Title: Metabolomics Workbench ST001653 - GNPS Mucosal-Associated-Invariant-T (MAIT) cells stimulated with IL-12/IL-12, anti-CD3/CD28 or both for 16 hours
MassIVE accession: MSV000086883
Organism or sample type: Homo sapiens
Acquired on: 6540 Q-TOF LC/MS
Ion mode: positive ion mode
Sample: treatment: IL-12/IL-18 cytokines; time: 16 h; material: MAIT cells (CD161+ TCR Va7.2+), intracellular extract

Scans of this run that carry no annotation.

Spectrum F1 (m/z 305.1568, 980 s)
60-100%:
305.156
5-25%:
110.021; 150.026; 175.042; 189.022
0-5%:
81.903; 84.957; 110.064; 150.056; 180.870; 189.079; 195.116; 202.944; 211.270; 247.127; 249.049; 250.212; 275.120

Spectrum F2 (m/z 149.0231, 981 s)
60-100%:
68.981; 80.048; 93.032
25-60%:
91.052; 121.029; 149.020
5-25%:
69.002; 88.982; 93.075; 121.091
0-5%:
69.921; 121.062; 131.001

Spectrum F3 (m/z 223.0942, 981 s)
60-100%:
149.022
5-25%:
65.037; 93.034; 137.964; 142.929; 149.067; 150.027; 177.055; 178.159
0-5%:
96.941; 97.944; 133.915; 178.058; 182.906

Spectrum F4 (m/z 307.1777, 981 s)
60-100%:
60.080; 123.041; 275.161
25-60%:
95.115; 101.022; 106.124; 123.115; 157.893; 183.173; 242.925; 277.164
5-25%:
72.079; 189.022; 243.070

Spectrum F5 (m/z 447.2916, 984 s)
60-100%:
447.292
5-25%:
121.099; 133.084; 155.072; 178.958; 240.884; 263.141; 273.054; 274.987; 291.157; 311.953; 415.229; 432.198
0-5%:
276.913; 289.179; 294.059; 298.029; 401.102

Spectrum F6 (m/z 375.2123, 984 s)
60-100%:
80.945; 274.124; 313.793; 375.213
25-60%:
169.164; 331.182; 347.183
5-25%:
87.041; 87.111; 246.136; 267.276; 274.168; 287.146; 302.996; 347.215
0-5%:
80.983; 207.104; 267.242

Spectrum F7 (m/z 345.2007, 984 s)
60-100%:
60.079; 136.058
25-60%:
80.945; 121.101; 167.064; 225.061; 277.110; 278.973; 279.193; 299.075
5-25%:
81.960; 109.030; 145.015; 158.925; 203.098; 261.150; 271.095; 324.755

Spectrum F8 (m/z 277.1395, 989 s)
60-100%:
97.065; 277.141
25-60%:
80.947; 109.063; 145.013; 241.812
5-25%:
97.106; 97.136; 121.024; 129.116; 165.078; 201.050
0-5%:
109.124; 121.047; 145.048; 149.188; 245.953

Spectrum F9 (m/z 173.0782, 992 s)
60-100%:
86.016; 94.039; 97.075; 101.938; 130.095; 146.082
25-60%:
61.043; 155.044
5-25%:
97.095; 101.965
0-5%:
86.057

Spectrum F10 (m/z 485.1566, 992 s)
60-100%:
89.060; 110.032; 282.901; 370.911; 412.233
25-60%:
250.179; 262.133; 266.072; 280.892; 347.232; 419.044; 425.185; 425.249; 426.820; 445.482; 455.803
5-25%:
347.142; 439.171

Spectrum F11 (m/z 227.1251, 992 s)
60-100%:
90.976
25-60%:
95.084; 130.119
5-25%:
60.080; 91.006; 130.142; 145.065
0-5%:
91.030; 108.050

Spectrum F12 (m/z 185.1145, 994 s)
60-100%:
98.961; 130.158
25-60%:
74.094; 84.960; 95.083; 96.959; 100.957; 114.971
5-25%:
99.970; 100.986; 128.146; 131.161; 145.097
0-5%:
99.004; 115.000; 145.132

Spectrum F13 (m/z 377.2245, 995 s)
60-100%:
234.148; 377.225
25-60%:
120.986; 184.888; 324.214; 334.094; 359.220
5-25%:
178.226; 234.228; 277.137
0-5%:
129.140; 184.931

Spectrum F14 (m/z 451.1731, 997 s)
60-100%:
451.170
25-60%:
90.975; 149.092; 319.179
5-25%:
80.023; 123.040; 137.056; 155.188; 241.103; 244.841; 267.076; 300.123; 319.152; 329.159; 330.836; 369.149; 383.137; 396.169

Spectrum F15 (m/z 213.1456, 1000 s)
60-100%:
84.960; 117.986
25-60%:
70.064; 88.073; 97.942; 107.085; 171.089
5-25%:
95.106; 98.130; 140.917
0-5%:
85.012; 88.100; 97.975; 107.112; 171.132; 171.150

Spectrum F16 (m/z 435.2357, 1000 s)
60-100%:
435.237
25-60%:
252.905; 367.202; 405.848
5-25%:
139.073; 175.070; 222.910; 232.187; 235.220; 284.923; 322.299; 329.171; 345.806; 348.844; 367.161; 403.243; 404.208; 405.182

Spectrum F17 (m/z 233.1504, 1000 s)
60-100%:
112.988; 152.936
25-60%:
111.041; 163.924
5-25%:
85.044; 100.990; 102.088; 113.036; 152.973; 159.115
0-5%:
111.087

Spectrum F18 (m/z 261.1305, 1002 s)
60-100%:
261.130
5-25%:
113.095; 159.920; 185.913; 218.997
0-5%:
84.958; 130.130; 134.050

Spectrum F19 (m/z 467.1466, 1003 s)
60-100%:
123.039; 129.988; 136.060; 281.129; 338.160
25-60%:
80.945; 90.975; 149.055; 164.080; 262.923; 265.102; 291.083; 387.290; 409.345; 450.785
5-25%:
133.067; 434.214; 467.140

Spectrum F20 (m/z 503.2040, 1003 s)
60-100%:
503.203
5-25%:
151.072; 173.077; 188.180; 280.880; 305.130; 320.053; 329.805; 367.180; 376.177; 378.846; 389.120; 391.823; 399.806; 418.832; 437.124; 468.204; 490.888

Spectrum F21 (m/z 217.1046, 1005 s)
60-100%:
217.104
25-60%:
82.946; 93.069; 95.062; 107.048; 155.070; 164.081
5-25%:
82.965; 88.951; 107.068; 200.012
0-5%:
83.056; 93.109; 93.119; 95.096; 155.127; 155.140; 200.057

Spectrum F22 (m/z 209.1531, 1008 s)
60-100%:
82.944; 109.101; 209.152
25-60%:
69.071; 72.052; 83.048; 96.936; 119.046; 151.009; 179.106
5-25%:
109.135
0-5%:
82.984

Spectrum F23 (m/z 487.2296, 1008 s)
60-100%:
487.228
25-60%:
89.059
5-25%:
80.947; 132.992; 209.119; 216.932; 268.121; 278.890; 282.901; 373.172; 406.866
0-5%:
190.123; 217.217; 344.103; 352.196; 381.398; 455.484; 485.200

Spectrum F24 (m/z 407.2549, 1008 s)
60-100%:
377.231
25-60%:
80.946; 90.975; 268.073; 287.143; 294.179; 303.191
5-25%:
223.977; 237.067; 282.856; 293.170; 333.203; 349.172; 359.186; 363.219; 372.374; 377.862; 391.211

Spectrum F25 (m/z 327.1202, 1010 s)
60-100%:
99.045; 186.220; 253.118; 280.195
25-60%:
98.127; 132.987; 181.122; 269.128; 283.258; 295.191; 311.148
5-25%:
117.009; 133.098; 216.053
0-5%:
99.088; 316.204

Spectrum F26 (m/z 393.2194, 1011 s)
60-100%:
85.065; 91.075; 100.110; 199.036; 237.108; 257.110; 333.201; 335.096; 337.088; 362.158; 377.225
25-60%:
80.944; 145.080; 197.079; 233.102; 278.043; 330.820; 346.266

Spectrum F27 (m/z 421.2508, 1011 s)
60-100%:
136.964; 421.255
25-60%:
137.094; 152.042; 195.096; 222.028; 226.949; 254.139; 287.158; 293.150; 304.824; 306.208
5-25%:
167.794; 181.090; 193.057; 284.822; 311.153; 321.168

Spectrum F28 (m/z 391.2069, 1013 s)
60-100%:
391.207
0-5%:
93.032; 113.060; 123.039; 126.050; 129.984; 139.034; 152.079; 185.133; 186.891; 249.907; 262.926; 275.230; 282.286; 283.163; 283.193; 290.156; 334.203

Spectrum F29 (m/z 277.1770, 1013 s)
60-100%:
79.053; 83.083; 159.116; 201.041; 277.180
25-60%:
252.200
5-25%:
79.076; 124.005; 145.028; 166.053; 180.932; 195.028; 201.071; 246.842; 267.170
0-5%:
201.104; 243.736

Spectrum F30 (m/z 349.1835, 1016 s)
60-100%:
349.183
5-25%:
72.081; 246.108; 282.895; 319.184
0-5%:
155.106; 160.133; 160.146; 230.764; 233.017; 305.671; 317.172; 319.245; 319.268; 324.151

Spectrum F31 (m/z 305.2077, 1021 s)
60-100%:
305.207
5-25%:
157.048; 193.120; 207.102
0-5%:
64.901; 113.058; 141.054; 157.070; 157.101; 175.912; 191.102; 206.112; 207.151; 232.894; 256.863; 275.162; 301.041

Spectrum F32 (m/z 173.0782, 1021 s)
60-100%:
73.954; 105.069; 111.042; 118.065
25-60%:
88.013; 88.911; 159.090; 161.099
5-25%:
73.978; 84.958; 85.105; 99.115; 105.087; 111.087; 118.112; 130.011; 150.858; 156.835

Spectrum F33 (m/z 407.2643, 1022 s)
60-100%:
80.947; 377.227
25-60%:
82.944; 265.138; 294.917; 391.246
5-25%:
72.080; 90.976; 123.040; 167.067; 177.926; 224.888; 261.184; 291.117; 306.237; 338.159; 378.195; 389.264

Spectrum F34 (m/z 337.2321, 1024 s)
60-100%:
305.208
5-25%:
72.080; 80.947; 133.061; 159.116; 249.165; 253.912; 263.127; 263.158; 279.234; 280.091; 305.170; 321.197; 337.234
0-5%:
96.877; 221.080; 306.210; 307.213

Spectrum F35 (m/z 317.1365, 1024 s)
60-100%:
70.065; 163.098; 256.262
25-60%:
132.100; 203.101; 246.113; 317.135
5-25%:
80.946; 113.057; 142.156; 146.117; 163.136; 204.806; 233.068; 257.214; 260.090; 273.845; 282.275

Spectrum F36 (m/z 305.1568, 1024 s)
60-100%:
305.156
5-25%:
64.975; 76.020; 90.975; 226.216; 287.127
0-5%:
64.999; 154.052; 159.034; 226.257; 226.278; 226.907; 237.083; 276.167; 276.194; 288.198

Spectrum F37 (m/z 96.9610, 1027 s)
60-100%:
62.963; 80.973
5-25%:
62.985
0-5%:
63.000; 63.017; 81.000; 81.012

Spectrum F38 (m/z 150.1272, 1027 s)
60-100%:
66.019; 69.982; 121.090; 135.103; 150.125
25-60%:
67.933; 68.982
5-25%:
70.017
0-5%:
66.057

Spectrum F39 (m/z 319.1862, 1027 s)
60-100%:
165.023; 257.263; 280.865
25-60%:
111.079; 139.033; 153.022; 153.054; 188.851; 203.104; 207.906; 319.183
5-25%:
85.102; 157.872; 165.097; 184.886; 235.978; 269.193; 271.084

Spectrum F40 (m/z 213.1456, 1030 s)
60-100%:
84.080; 96.958
5-25%:
84.099; 97.000; 160.868; 176.000

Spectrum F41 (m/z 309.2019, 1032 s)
60-100%:
277.180
25-60%:
90.974; 123.038; 209.163; 236.910; 245.151; 291.186; 309.199
5-25%:
83.015; 123.009; 125.059; 188.909; 214.247; 218.872; 247.160; 248.085; 277.339
0-5%:
277.233

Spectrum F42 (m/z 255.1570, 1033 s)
60-100%:
84.088; 167.995
25-60%:
84.957; 164.874; 172.207
5-25%:
86.112; 112.970; 215.919
0-5%:
128.858; 209.041; 214.790

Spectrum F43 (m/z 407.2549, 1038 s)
60-100%:
90.975; 181.083; 321.201; 377.229
25-60%:
121.040; 142.952; 179.101; 207.099; 216.875; 279.154; 293.169; 304.220; 347.311; 360.215; 375.212; 380.295; 389.226; 389.339

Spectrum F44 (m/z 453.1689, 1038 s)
60-100%:
62.981; 89.060; 179.067; 319.872
25-60%:
97.065; 139.038; 162.027; 236.136; 275.122; 277.087; 280.158; 322.166; 363.210; 365.153; 394.816; 416.910; 438.166; 445.246

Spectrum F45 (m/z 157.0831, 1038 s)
60-100%:
72.985; 82.011; 84.957; 96.959; 157.083
25-60%:
75.000; 88.012
5-25%:
85.002; 85.089
0-5%:
73.024; 82.876; 96.979

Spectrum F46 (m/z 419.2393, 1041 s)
60-100%:
90.976; 419.237
25-60%:
62.980; 148.048; 150.028; 158.961; 221.118; 286.070; 288.144; 403.246
5-25%:
108.044; 216.918; 220.139; 220.930; 285.108; 303.190; 387.231; 404.110

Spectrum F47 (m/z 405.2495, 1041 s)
60-100%:
405.255
25-60%:
80.947; 166.060; 173.096; 217.121; 307.153; 315.283; 339.155
5-25%:
62.981; 180.881; 191.063; 199.107; 216.097; 251.061; 299.049; 333.199; 377.230; 387.245

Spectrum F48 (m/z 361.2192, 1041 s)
60-100%:
90.976; 158.961; 185.093; 224.969; 331.187
25-60%:
100.083; 111.005; 121.025; 208.098; 279.083
5-25%:
121.047; 145.156; 185.132; 191.023; 200.100; 225.013; 301.210; 343.229

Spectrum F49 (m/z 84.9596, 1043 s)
60-100%:
73.934

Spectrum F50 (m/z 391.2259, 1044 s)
60-100%:
80.945; 93.070; 154.966; 222.052; 361.235
25-60%:
90.977; 124.932; 133.045; 181.045; 200.863; 246.985; 273.138; 277.174; 359.217
5-25%:
195.954; 273.183; 305.173; 360.180

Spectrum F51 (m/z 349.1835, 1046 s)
60-100%:
349.182
5-25%:
69.951; 108.054; 121.100; 125.026; 140.915; 145.032; 146.117; 167.068; 220.936; 234.116; 319.184; 320.151; 336.120
0-5%:
255.260; 264.129; 264.265; 305.160

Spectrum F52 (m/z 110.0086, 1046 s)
60-100%:
68.982
5-25%:
86.618

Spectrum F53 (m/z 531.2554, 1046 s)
60-100%:
531.257
5-25%:
85.996; 195.109; 288.919; 298.298; 422.022; 441.782
0-5%:
169.044; 221.094; 268.934; 271.064; 292.042; 404.813; 424.098; 457.178; 487.157; 487.932; 490.197

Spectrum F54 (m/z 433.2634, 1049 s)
60-100%:
365.277
25-60%:
366.279
5-25%:
90.977; 108.044; 137.129; 139.008; 142.938; 163.107; 237.103; 239.886; 262.215; 263.223; 264.172; 299.156; 347.833; 349.138; 365.121; 375.202

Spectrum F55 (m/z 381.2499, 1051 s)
60-100%:
142.026; 381.250
25-60%:
240.231; 323.245
5-25%:
68.972; 125.017; 146.112; 153.024; 182.077; 213.037; 233.050; 251.125; 255.156; 267.115; 278.189; 279.195; 324.251; 335.144

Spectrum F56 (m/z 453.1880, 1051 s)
60-100%:
453.187
0-5%:
80.948; 83.047; 90.976; 135.078; 157.058; 209.076; 229.082; 300.837; 319.112; 320.113; 335.077; 340.983; 341.097; 346.784; 407.475; 411.136; 442.972

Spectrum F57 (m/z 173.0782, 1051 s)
60-100%:
96.961; 151.042
25-60%:
146.082; 161.121
5-25%:
77.952; 98.960; 129.068; 137.123; 150.910; 151.131
0-5%:
98.981; 151.102

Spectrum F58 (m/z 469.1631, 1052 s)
60-100%:
129.987; 189.015; 286.961; 288.899; 305.859; 339.073; 433.219
25-60%:
153.016; 165.083; 240.238; 258.908; 259.125; 285.893; 335.010; 338.069; 355.242; 397.217; 424.144

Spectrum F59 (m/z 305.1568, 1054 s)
60-100%:
305.157
5-25%:
90.976; 119.082; 135.038; 249.177; 265.103; 267.114
0-5%:
135.082; 204.035; 215.823; 261.107; 265.136; 276.067

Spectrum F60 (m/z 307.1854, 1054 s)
60-100%:
89.060; 96.043; 96.970; 276.124; 277.178
25-60%:
81.030; 97.020; 100.044; 123.041; 191.100; 218.841; 235.092; 307.187
5-25%:
111.021; 111.033; 185.024; 197.079; 234.185
